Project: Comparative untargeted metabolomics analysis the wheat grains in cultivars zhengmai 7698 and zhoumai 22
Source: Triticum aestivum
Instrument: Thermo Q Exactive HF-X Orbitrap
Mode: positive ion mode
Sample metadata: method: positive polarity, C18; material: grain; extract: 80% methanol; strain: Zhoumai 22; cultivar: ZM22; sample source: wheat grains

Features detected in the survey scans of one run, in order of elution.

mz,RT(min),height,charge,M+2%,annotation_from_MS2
273.1211,1.35,1.2e8,1,7,
132.1020,1.35,5.8e7,-,-,
257.1472,1.35,4.5e7,1,-,
140.0682,1.35,4.5e7,-,-,
235.1650,1.36,1.3e9,1,1,
455.1161,1.36,7.2e7,1,10,
652.2293,1.37,6.4e7,1,8,
637.2298,1.37,3.3e7,1,-,
159.0513,1.37,3.3e7,-,-,
138.0549,1.37,1.5e8,-,-,
146.0921,1.37,4.4e7,-,-,
490.1766,1.37,3.0e7,1,-,
266.1234,1.38,3.0e7,-,-,
118.0908,1.38,1.9e8,1,-,
118.0821,1.38,1.3e8,-,-,
116.0708,1.38,1.0e8,-,-,
145.0496,1.38,6.2e7,-,-,
543.1319,1.39,5.9e8,1,9,
381.0791,1.39,4.6e8,1,6,
189.1235,1.39,1.1e8,1,-,C8H17N2O3+
705.1848,1.39,1.1e8,1,12,
363.0687,1.39,1.1e8,1,8,
118.0934,1.39,6.0e7,1,-,
525.1217,1.39,4.8e7,1,9,
191.1028,1.40,3.8e7,1,-,
129.0660,1.40,3.6e7,-,-,
665.1689,1.40,3.6e7,1,12,
138.0549,1.41,3.3e8,1,-,
127.0391,1.41,1.8e8,1,-,
116.0709,1.41,1.6e8,1,-,
145.0496,1.41,8.0e7,1,-,
176.0919,1.41,6.6e7,1,-,
238.0923,1.41,4.6e7,1,-,C8H16NO7+
162.1126,1.41,3.8e7,-,-,
109.0287,1.41,3.7e7,1,-,
205.1185,1.41,3.3e7,1,-,
146.0924,1.42,3.1e8,1,1,
348.0703,1.42,1.0e8,1,-,
325.1129,1.42,9.7e7,1,3,
263.1715,1.42,8.7e7,1,-,
